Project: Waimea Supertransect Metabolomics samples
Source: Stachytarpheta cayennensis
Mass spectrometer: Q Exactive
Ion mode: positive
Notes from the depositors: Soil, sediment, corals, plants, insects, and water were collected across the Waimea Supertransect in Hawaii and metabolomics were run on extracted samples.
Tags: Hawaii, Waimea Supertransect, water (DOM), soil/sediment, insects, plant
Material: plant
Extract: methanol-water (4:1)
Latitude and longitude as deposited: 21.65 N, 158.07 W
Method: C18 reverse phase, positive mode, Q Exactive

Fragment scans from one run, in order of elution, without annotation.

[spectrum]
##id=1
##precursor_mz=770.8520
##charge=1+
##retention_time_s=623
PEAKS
90.9772 / 34,
158.9642 / 44,
226.9516 / 100,
294.9382 / 3,
362.9267 / 18,
430.9136 / 11

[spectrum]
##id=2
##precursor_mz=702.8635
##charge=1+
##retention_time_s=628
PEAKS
90.9772 / 41,
158.9641 / 49,
226.9516 / 100,
294.9388 / 5,
362.9261 / 18,
430.9135 / 4

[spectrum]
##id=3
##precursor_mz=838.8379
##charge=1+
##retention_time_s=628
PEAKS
90.9772 / 32,
158.9641 / 45,
226.9516 / 100,
294.9388 / 5,
362.9264 / 21,
430.9136 / 18,
498.9017 / 2

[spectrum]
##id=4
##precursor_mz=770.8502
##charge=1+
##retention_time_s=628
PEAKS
90.9772 / 40,
158.9642 / 46,
226.9516 / 100,
294.9381 / 4,
362.9264 / 18,
430.9150 / 10

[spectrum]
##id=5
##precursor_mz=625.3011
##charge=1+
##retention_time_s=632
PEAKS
80.9485 / 6,
90.9774 / 6,
158.9635 / 8,
200.9533 / 3,
216.9236 / 9,
226.9513 / 11,
463.2108 / 8,
464.2168 / 7,
475.2141 / 5,
550.2587 / 4,
551.2640 / 31,
566.2850 / 18,
593.2770 / 26,
625.3019 / 100

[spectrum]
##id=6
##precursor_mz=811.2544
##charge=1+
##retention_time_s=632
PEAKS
160.9844 / 3,
364.1463 / 3,
528.2515 / 4,
565.2833 / 4,
584.2380 / 10,
585.2448 / 3,
587.2640 / 19,
588.2700 / 8,
601.2388 / 5,
615.2560 / 5,
643.2532 / 9,
647.2809 / 6,
675.2795 / 100,
681.0598 / 3

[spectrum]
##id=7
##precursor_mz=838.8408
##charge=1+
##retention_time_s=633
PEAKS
90.9772 / 31,
158.9642 / 46,
226.9516 / 100,
294.9382 / 3,
362.9263 / 21,
430.9141 / 15,
498.9025 / 2,
688.1634 / 1

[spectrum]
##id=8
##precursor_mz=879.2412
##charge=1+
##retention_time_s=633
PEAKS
90.9775 / 8,
103.9602 / 3,
319.1257 / 3,
373.0701 / 3,
529.2524 / 4,
585.2465 / 4,
587.2611 / 11,
588.2761 / 7,
601.2377 / 4,
643.2524 / 10,
647.2804 / 4,
665.2303 / 5,
675.2790 / 100,
697.2609 / 12

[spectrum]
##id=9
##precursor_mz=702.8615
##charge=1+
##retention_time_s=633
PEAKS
90.9772 / 36,
158.9642 / 48,
226.9516 / 100,
294.9384 / 4,
362.9264 / 16,
430.9138 / 4

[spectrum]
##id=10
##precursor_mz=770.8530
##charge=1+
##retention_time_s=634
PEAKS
90.9772 / 38,
158.9642 / 53,
226.9516 / 100,
294.9380 / 3,
362.9265 / 16,
430.9138 / 11

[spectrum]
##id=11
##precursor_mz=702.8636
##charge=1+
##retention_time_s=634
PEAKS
90.9772 / 39,
158.9642 / 48,
226.9515 / 100,
294.9388 / 5,
362.9262 / 19,
430.9129 / 5

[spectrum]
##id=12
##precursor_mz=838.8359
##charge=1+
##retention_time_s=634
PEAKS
90.9772 / 32,
158.9642 / 47,
226.9516 / 100,
294.9393 / 5,
362.9265 / 22,
430.9142 / 18,
498.9016 / 2

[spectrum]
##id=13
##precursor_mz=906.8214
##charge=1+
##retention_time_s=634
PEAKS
79.9372 / 1,
90.9772 / 30,
158.9641 / 42,
226.9516 / 100,
294.9400 / 3,
362.9262 / 18,
430.9140 / 19,
498.9016 / 2,
543.3999 / 2,
809.5440 / 2

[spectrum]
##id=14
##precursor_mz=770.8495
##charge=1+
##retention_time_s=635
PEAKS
90.9772 / 40,
158.9642 / 48,
226.9516 / 100,
294.9398 / 4,
362.9263 / 21,
430.9140 / 12

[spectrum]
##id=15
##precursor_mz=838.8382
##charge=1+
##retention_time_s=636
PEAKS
90.9772 / 29,
158.9642 / 45,
226.9515 / 100,
294.9390 / 4,
362.9264 / 23,
430.9141 / 20,
498.9034 / 2

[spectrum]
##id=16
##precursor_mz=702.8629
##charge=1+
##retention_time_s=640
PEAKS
90.9772 / 41,
158.9642 / 52,
226.9515 / 100,
294.9386 / 5,
362.9261 / 17,
430.9143 / 4

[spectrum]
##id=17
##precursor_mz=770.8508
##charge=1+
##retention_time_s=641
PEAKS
90.9772 / 33,
158.9642 / 48,
226.9516 / 100,
294.9392 / 4,
362.9262 / 18,
430.9137 / 10

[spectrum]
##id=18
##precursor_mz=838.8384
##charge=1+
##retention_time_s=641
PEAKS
90.9772 / 28,
158.9642 / 42,
226.9516 / 100,
294.9403 / 4,
362.8843 / 2,
362.9267 / 21,
430.9138 / 17,
498.9046 / 2,
652.7543 / 1

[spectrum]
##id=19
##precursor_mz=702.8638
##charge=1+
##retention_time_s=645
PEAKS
90.9772 / 38,
158.9642 / 48,
226.9515 / 100,
294.9394 / 5,
362.9265 / 16,
430.9163 / 4

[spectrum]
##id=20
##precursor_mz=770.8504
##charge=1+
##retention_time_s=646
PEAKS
90.9772 / 31,
158.9641 / 43,
226.9515 / 100,
294.9386 / 3,
362.9262 / 22,
430.9138 / 9

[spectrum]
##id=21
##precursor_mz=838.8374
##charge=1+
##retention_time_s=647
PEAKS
90.9772 / 29,
158.9642 / 45,
226.9515 / 100,
294.9402 / 3,
314.1205 / 1,
362.9264 / 23,
430.9136 / 18,
455.9489 / 1,
498.8991 / 1,
572.8352 / 1,
625.3516 / 1,
639.6311 / 1,
682.2360 / 2,
756.4391 / 1

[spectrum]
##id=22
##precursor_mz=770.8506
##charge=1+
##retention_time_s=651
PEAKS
90.9772 / 37,
158.9642 / 49,
180.8525 / 1,
226.9516 / 100,
294.9403 / 3,
321.1893 / 1,
362.9262 / 22,
362.9671 / 1,
430.9141 / 10,
615.3354 / 1

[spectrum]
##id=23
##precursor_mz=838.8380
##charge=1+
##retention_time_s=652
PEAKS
90.9771 / 28,
158.9642 / 40,
226.1629 / 1,
226.9515 / 100,
294.9397 / 3,
362.9258 / 20,
430.9138 / 17,
498.8994 / 2

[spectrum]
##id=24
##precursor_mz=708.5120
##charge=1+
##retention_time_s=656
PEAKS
124.9931 / 3,
159.9303 / 3,
197.0630 / 3,
200.9529 / 6,
219.2217 / 2,
274.9022 / 3,
327.0792 / 11,
383.1404 / 33,
439.2027 / 52,
495.2662 / 100,
519.4694 / 3,
551.3288 / 49,
607.3920 / 57,
663.4540 / 48

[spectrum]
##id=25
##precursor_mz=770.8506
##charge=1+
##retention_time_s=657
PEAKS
84.0966 / 1,
90.9772 / 30,
131.9302 / 1,
158.9642 / 43,
160.9808 / 1,
226.9515 / 100,
241.0898 / 1,
294.9379 / 3,
362.9265 / 21,
430.9146 / 9

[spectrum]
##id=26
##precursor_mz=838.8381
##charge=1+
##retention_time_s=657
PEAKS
90.9772 / 28,
158.9641 / 44,
171.9368 / 1,
191.0781 / 2,
226.9515 / 100,
228.8905 / 1,
294.9409 / 3,
362.9268 / 19,
419.3289 / 2,
430.9140 / 11,
498.9029 / 3

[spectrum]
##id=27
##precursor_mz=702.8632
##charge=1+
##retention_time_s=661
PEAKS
90.9772 / 35,
158.9641 / 49,
226.9515 / 100,
294.9390 / 5,
362.9265 / 16,
430.9146 / 4

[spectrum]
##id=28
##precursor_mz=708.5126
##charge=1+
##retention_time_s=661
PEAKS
200.9527 / 5,
327.0781 / 17,
373.0287 / 3,
381.4019 / 3,
383.1406 / 25,
408.9474 / 4,
419.1723 / 3,
439.2041 / 55,
495.2661 / 100,
551.3301 / 46,
602.8466 / 3,
607.3911 / 59,
621.8605 / 3,
663.4540 / 39

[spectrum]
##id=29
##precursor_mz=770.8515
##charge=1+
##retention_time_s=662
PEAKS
90.9771 / 41,
140.0301 / 1,
158.9641 / 50,
226.9515 / 100,
294.9377 / 3,
300.7629 / 2,
314.2035 / 2,
362.9259 / 22,
392.0117 / 2,
430.9138 / 10,
624.6991 / 2,
687.9200 / 2

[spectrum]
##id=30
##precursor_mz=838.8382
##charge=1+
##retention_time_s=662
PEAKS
90.9772 / 36,
92.8945 / 2,
158.9642 / 49,
159.0423 / 2,
226.9515 / 100,
236.9017 / 2,
238.1685 / 2,
294.9394 / 5,
362.9267 / 20,
373.9875 / 2,
396.7016 / 2,
430.9129 / 13,
462.8167 / 2,
783.5947 / 2

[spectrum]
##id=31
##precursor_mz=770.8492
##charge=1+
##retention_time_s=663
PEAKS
90.9772 / 29,
100.9305 / 1,
151.8493 / 1,
158.9642 / 46,
226.9515 / 100,
294.9385 / 4,
362.9267 / 19,
430.9137 / 7,
643.9487 / 2

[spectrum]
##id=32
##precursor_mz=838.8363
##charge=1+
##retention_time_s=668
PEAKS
90.9772 / 26,
109.9880 / 2,
158.9641 / 46,
226.9515 / 100,
294.9403 / 5,
318.3422 / 2,
362.9262 / 22,
430.9148 / 17

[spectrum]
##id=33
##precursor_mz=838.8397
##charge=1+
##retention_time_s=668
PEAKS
90.9772 / 32,
131.9346 / 2,
158.9641 / 47,
163.1271 / 2,
226.9515 / 100,
294.9392 / 3,
362.9263 / 22,
394.0321 / 2,
430.9134 / 15,
498.9054 / 2,
528.5609 / 2,
533.4978 / 2,
549.6278 / 2,
788.7469 / 2

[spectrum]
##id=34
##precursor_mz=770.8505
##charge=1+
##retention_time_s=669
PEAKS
90.9773 / 35,
158.9641 / 48,
226.9516 / 100,
294.9396 / 4,
362.9267 / 19,
430.9143 / 8,
654.1481 / 2

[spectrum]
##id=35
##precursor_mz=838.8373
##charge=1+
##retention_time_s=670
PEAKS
82.9661 / 2,
90.9772 / 33,
151.1944 / 2,
153.9708 / 1,
158.9640 / 46,
226.9515 / 100,
294.9387 / 7,
362.9257 / 29,
430.9140 / 18,
498.9008 / 2,
760.0432 / 2

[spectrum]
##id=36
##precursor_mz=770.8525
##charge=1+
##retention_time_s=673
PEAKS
90.9772 / 36,
158.9642 / 48,
226.9515 / 100,
294.9398 / 4,
362.9268 / 20,
424.1564 / 1,
430.9140 / 10,
676.1112 / 1,
703.6103 / 1,
745.9529 / 1

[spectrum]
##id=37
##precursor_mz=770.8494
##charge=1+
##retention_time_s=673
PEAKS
80.0316 / 1,
90.9772 / 36,
158.9642 / 42,
173.0284 / 1,
226.9515 / 100,
288.7317 / 1,
294.9384 / 2,
362.9254 / 16,
430.9132 / 9,
431.9218 / 1,
504.8727 / 1,
736.0517 / 1

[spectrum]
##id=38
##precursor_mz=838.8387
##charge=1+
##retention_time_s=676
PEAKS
87.0179 / 1,
90.9772 / 32,
158.9642 / 44,
178.9673 / 1,
226.9516 / 100,
233.1771 / 1,
242.8530 / 1,
294.9399 / 5,
353.2648 / 1,
362.9267 / 23,
430.9135 / 17,
692.1857 / 2

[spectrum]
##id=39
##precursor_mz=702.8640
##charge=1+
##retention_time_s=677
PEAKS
90.9772 / 39,
158.9642 / 48,
226.9515 / 100,
294.9390 / 4,
362.9263 / 16,
430.9148 / 4

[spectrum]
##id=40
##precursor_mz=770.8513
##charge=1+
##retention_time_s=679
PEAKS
90.9772 / 37,
158.9641 / 47,
226.9515 / 100,
294.9386 / 4,
362.9263 / 20,
376.8522 / 1,
430.9139 / 9,
530.6312 / 1

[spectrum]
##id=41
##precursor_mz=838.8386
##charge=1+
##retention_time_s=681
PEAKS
90.9772 / 29,
95.9596 / 1,
158.9641 / 41,
226.9515 / 100,
265.9382 / 1,
294.9402 / 5,
362.9268 / 24,
430.9137 / 15,
515.8558 / 1

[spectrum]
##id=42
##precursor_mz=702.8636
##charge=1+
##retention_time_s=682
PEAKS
90.9772 / 39,
158.9641 / 48,
226.9515 / 100,
294.9395 / 4,
362.9263 / 16,
430.9124 / 4

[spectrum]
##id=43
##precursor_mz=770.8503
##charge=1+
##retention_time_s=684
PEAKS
90.9772 / 37,
158.9641 / 50,
226.9515 / 100,
294.9401 / 3,
362.9263 / 20,
430.9135 / 9

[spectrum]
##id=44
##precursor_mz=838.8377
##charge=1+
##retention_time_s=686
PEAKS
90.9772 / 29,
158.9642 / 50,
226.9515 / 100,
294.9375 / 4,
362.9264 / 23,
430.9143 / 17,
498.8989 / 3

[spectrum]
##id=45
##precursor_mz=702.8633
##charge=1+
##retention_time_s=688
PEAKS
90.9772 / 38,
158.9642 / 55,
226.9515 / 100,
294.9387 / 5,
362.9264 / 17,
430.9148 / 4

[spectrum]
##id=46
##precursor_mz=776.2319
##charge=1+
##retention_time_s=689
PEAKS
91.0579 / 45,
149.0451 / 17,
167.0558 / 18,
223.0638 / 27,
225.0426 / 27,
268.9785 / 12,
281.0514 / 16,
285.0098 / 64,
299.0616 / 74,
341.0183 / 15,
355.0701 / 100,
359.0282 / 47,
371.1008 / 23,
429.0892 / 20

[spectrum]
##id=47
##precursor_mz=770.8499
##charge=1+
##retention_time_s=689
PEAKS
90.9772 / 36,
158.9642 / 49,
226.9516 / 100,
294.9384 / 3,
362.9261 / 17,
430.9146 / 9

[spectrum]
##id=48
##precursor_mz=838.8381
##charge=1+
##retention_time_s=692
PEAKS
90.9771 / 29,
158.9641 / 44,
226.9515 / 100,
294.9399 / 5,
362.9263 / 20,
430.9135 / 16,
498.9018 / 1

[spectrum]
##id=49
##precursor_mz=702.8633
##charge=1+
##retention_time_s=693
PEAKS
90.9772 / 41,
158.9641 / 54,
226.9515 / 100,
294.9390 / 4,
362.9264 / 18,
430.9134 / 4

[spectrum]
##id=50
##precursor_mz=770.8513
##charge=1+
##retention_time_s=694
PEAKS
90.9772 / 33,
158.9642 / 47,
226.9515 / 100,
294.9382 / 4,
362.9266 / 19,
430.9145 / 9

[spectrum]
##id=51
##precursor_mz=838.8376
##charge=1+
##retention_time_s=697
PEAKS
90.9772 / 33,
158.9641 / 48,
226.9515 / 100,
294.9385 / 5,
362.9265 / 25,
430.9134 / 16,
498.9023 / 2

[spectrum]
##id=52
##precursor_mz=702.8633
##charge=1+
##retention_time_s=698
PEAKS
90.9772 / 36,
158.9641 / 49,
226.9515 / 100,
294.9390 / 5,
362.9265 / 16,
430.9130 / 4

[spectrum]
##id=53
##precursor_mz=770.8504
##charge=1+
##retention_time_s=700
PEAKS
90.9771 / 37,
158.9641 / 49,
226.9515 / 100,
294.9393 / 4,
362.9262 / 19,
430.9129 / 10

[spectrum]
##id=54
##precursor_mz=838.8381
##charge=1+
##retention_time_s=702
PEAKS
90.9772 / 27,
158.9642 / 45,
226.9516 / 100,
294.9393 / 4,
362.9263 / 20,
430.9135 / 16,
498.9000 / 1

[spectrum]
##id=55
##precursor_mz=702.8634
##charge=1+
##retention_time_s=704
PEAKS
90.9772 / 40,
158.9642 / 53,
226.9516 / 100,
294.9385 / 5,
362.9265 / 18,
430.9134 / 5

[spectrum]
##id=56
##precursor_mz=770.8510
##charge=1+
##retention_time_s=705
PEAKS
90.9772 / 37,
158.9642 / 47,
226.9516 / 100,
294.9400 / 4,
362.9264 / 18,
430.9148 / 8

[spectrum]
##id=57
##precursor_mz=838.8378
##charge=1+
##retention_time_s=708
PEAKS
90.9772 / 30,
158.9642 / 44,
226.9517 / 100,
294.9380 / 4,
362.9265 / 23,
430.9135 / 17,
498.9007 / 1

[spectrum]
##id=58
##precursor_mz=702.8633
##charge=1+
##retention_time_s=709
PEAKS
90.9772 / 40,
158.9641 / 54,
226.9515 / 100,
294.9385 / 4,
362.9264 / 17,
430.9139 / 5

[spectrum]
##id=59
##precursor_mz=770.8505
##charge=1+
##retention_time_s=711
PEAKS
90.9772 / 37,
158.9642 / 51,
226.9516 / 100,
294.9391 / 4,
362.9265 / 19,
430.9138 / 9

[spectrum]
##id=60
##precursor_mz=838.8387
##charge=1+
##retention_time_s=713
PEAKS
90.9773 / 30,
158.9642 / 43,
226.9516 / 100,
294.9410 / 4,
362.9265 / 22,
430.9141 / 16,
498.9019 / 3
